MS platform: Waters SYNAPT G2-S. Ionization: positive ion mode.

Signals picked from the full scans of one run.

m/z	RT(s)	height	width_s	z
454.7969	1053	3.2e2	32	-
489.7389	1053	2.8e2	28	-
474.7606	1053	1.8e2	28	-
391.8055	1057	5.5e2	35	-
613.1533	1057	4.4e2	33	-
355.0699	1057	3.2e2	149	-
339.8014	1057	3.0e2	32	-
359.8093	1057	2.7e2	28	-
361.8191	1057	2.7e2	32	-
346.8545	1057	2.1e2	20	-
347.8150	1062	5.0e2	43	-
240.8856	1062	4.6e2	36	-
547.7309	1062	3.1e2	56	-
431.7922	1062	2.9e2	60	-
374.8101	1062	2.6e2	43	-
466.7552	1062	2.6e2	33	-
135.0035	1062	2.3e2	56	-
257.8867	1062	2.1e2	73	-
548.7340	1062	2.1e2	40	-
347.8466	1065	7.4e2	63	-
469.7905	1065	6.1e2	117	-
375.8104	1065	4.6e2	28	-
467.7923	1065	4.1e2	96	-
403.8110	1065	3.7e2	36	-
492.7703	1065	3.0e2	43	-
418.8748	1065	2.4e2	56	-
343.8313	1065	2.0e2	88	-
392.8146	1070	1.3e3	17	-
399.7998	1070	1.0e3	138	-
367.8308	1070	9.8e2	88	-
275.8879	1070	5.2e2	136	-
325.8318	1070	4.8e2	25	-
397.8354	1070	4.2e2	33	-
424.7947	1070	3.4e2	85	-
230.8901	1070	2.4e2	28	-
280.8655	1070	2.0e2	45	-
318.8558	1073	6.0e2	35	-
301.8418	1073	4.6e2	53	-
429.7696	1073	3.3e2	28	-
404.8140	1073	2.7e2	65	-
483.7263	1073	2.4e2	36	-
436.7460	1073	2.0e2	45	-
456.7594	1078	4.9e2	100	-
464.7501	1078	2.9e2	45	-
477.7902	1078	2.0e2	48	-
501.7656	1078	1.7e2	53	-
308.8669	1082	6.3e2	48	-
311.8371	1082	5.9e2	68	-
330.8486	1082	5.9e2	149	-
474.7691	1082	4.9e2	28	-
270.9037	1082	2.6e2	28	-
363.7902	1082	2.1e2	80	-
385.8416	1085	1.2e3	154	1
365.1035	1085	6.9e2	124	-
397.7968	1085	5.7e2	53	-
217.8587	1085	3.7e2	32	-
375.8556	1085	3.4e2	60	-
269.9060	1085	3.3e2	32	-
472.7674	1085	2.9e2	28	-
489.7349	1085	2.7e2	56	-
454.7839	1085	1.9e2	23	-
322.8355	1085	1.6e2	25	-
364.8179	1090	3.9e2	73	-
348.8896	1090	3.5e2	32	-
480.7483	1090	3.4e2	32	-
477.7728	1090	3.1e2	68	-
361.8161	1090	2.9e2	28	-
505.8044	1090	2.7e2	43	-
417.7779	1090	2.6e2	71	-
380.8244	1093	3.6e2	33	-
308.8572	1093	3.0e2	36	-
332.9455	1093	2.9e2	45	-
341.8313	1093	2.4e2	33	-
462.2681	1093	2.3e2	16	-
367.8377	1098	8.6e2	49	-
347.8177	1098	5.0e2	25	-
386.8396	1098	4.3e2	41	-
368.8310	1098	4.2e2	48	-
385.8089	1098	4.1e2	61	-
375.8516	1098	3.5e2	45	-
399.8310	1098	2.9e2	21	-
463.7770	1098	2.8e2	40	-
459.8044	1098	2.6e2	28	-
537.7387	1098	2.4e2	48	-
541.7267	1098	2.1e2	32	-
407.8136	1102	6.7e2	56	-
345.8571	1102	4.9e2	68	-
296.9021	1102	4.4e2	36	-
323.8278	1102	3.1e2	113	-
394.7854	1102	2.9e2	36	-
402.7720	1102	2.8e2	56	-
403.8035	1102	2.3e2	23	-
486.7554	1106	3.8e2	56	-
651.6980	1106	2.7e2	32	-
393.8262	1106	1.8e2	28	-
462.7753	1110	4.8e2	76	-
345.8625	1110	3.7e2	43	-
328.8726	1110	3.6e2	51	-
440.7917	1110	2.5e2	33	-
302.8883	1110	2.4e2	28	-
349.8126	1110	2.4e2	45	-
342.8348	1110	2.3e2	45	-
415.8083	1110	2.2e2	51	-
370.8300	1113	4.9e2	129	-
425.7881	1113	4.0e2	33	-
412.8001	1113	4.0e2	61	-
467.7833	1113	3.4e2	25	-
371.8126	1113	2.8e2	36	-
560.2613	1113	2.2e2	32	-
286.8792	1113	2.1e2	32	-
321.8839	1113	1.7e2	43	-
348.0642	1118	4.2e2	51	-
375.8131	1118	3.8e2	96	-
325.8305	1118	3.8e2	25	-
507.7571	1118	3.5e2	40	-
411.7929	1118	3.5e2	61	-
447.8080	1118	3.5e2	40	-
387.8342	1118	3.1e2	28	-
454.7933	1118	3.1e2	76	-
447.7717	1118	2.6e2	84	-
425.8010	1118	2.6e2	28	-
435.7859	1118	2.4e2	33	-
340.8109	1118	2.2e2	53	-
376.8138	1118	2.1e2	53	-
390.8178	1118	2.1e2	32	-
529.7594	1118	2.0e2	28	-
295.8382	1121	5.5e2	53	-
401.8068	1121	4.5e2	25	-
453.7835	1121	4.0e2	60	-
362.8182	1121	3.2e2	48	-
613.1598	1121	3.2e2	154	-
371.8336	1121	2.8e2	56	-
427.7665	1121	2.8e2	53	-
373.8147	1121	2.6e2	32	-
446.7766	1121	2.6e2	40	-
468.7612	1121	2.5e2	32	-
369.8317	1126	1.4e3	84	-
329.8480	1126	7.0e2	48	-
309.8621	1126	6.3e2	43	-
664.1638	1126	5.0e2	93	-
319.8537	1126	4.9e2	80	-
240.8813	1126	4.3e2	48	-
391.8152	1126	4.3e2	16	-
441.7872	1126	3.0e2	48	-
441.7597	1126	2.9e2	33	-
464.0808	1126	2.7e2	101	-
201.8873	1126	2.1e2	36	-
457.7693	1130	4.2e2	104	-
224.9093	1130	3.6e2	36	-
489.7394	1130	3.6e2	73	-
289.8582	1130	3.4e2	56	-
414.7612	1130	3.0e2	40	-
389.7803	1130	2.9e2	21	-
453.7943	1130	2.8e2	45	-
424.8965	1130	2.4e2	69	-
389.8216	1130	2.2e2	28	-
377.8502	1130	2.2e2	28	-
409.8095	1130	1.7e2	32	-
286.9198	1134	2.7e2	56	-
258.8863	1134	2.4e2	28	-
439.7615	1134	2.1e2	32	-
310.8693	1134	1.9e2	36	-
484.7571	1138	3.8e2	40	-
324.8369	1138	3.7e2	23	-
461.7710	1138	3.7e2	49	-
434.7777	1138	3.3e2	88	-
596.7035	1138	3.2e2	68	-
304.8898	1138	3.1e2	33	-
485.7908	1138	2.0e2	40	-
428.0335	1141	4.4e2	149	-
509.7410	1141	2.6e2	40	-
410.8117	1141	2.5e2	40	-
434.7486	1141	2.2e2	28	-
440.7614	1141	2.0e2	16	-
369.8343	1146	1.5e3	20	1
411.7529	1146	4.6e2	53	-
394.7875	1146	4.2e2	53	-
399.7881	1146	4.0e2	33	-
318.8495	1146	3.7e2	33	-
456.7728	1146	3.1e2	25	-
618.6956	1146	3.0e2	23	-
527.1524	1146	2.9e2	20	-
370.0526	1146	2.4e2	36	-
317.8137	1146	2.1e2	23	-
419.7854	1150	5.0e2	40	-
296.9060	1150	4.8e2	65	-
269.9105	1150	4.6e2	81	-
409.8204	1150	4.4e2	20	-
269.8750	1150	3.4e2	33	-
408.8268	1150	3.4e2	141	-
460.7651	1150	2.7e2	36	-
483.7216	1150	2.6e2	20	-
467.8173	1150	2.3e2	21	-
477.7802	1154	3.8e2	89	-
396.7975	1154	3.8e2	35	-
397.8306	1154	3.7e2	154	-
507.7422	1154	3.6e2	53	-
363.8656	1154	3.5e2	20	-
450.7481	1154	3.2e2	32	-
457.7744	1154	3.0e2	25	-
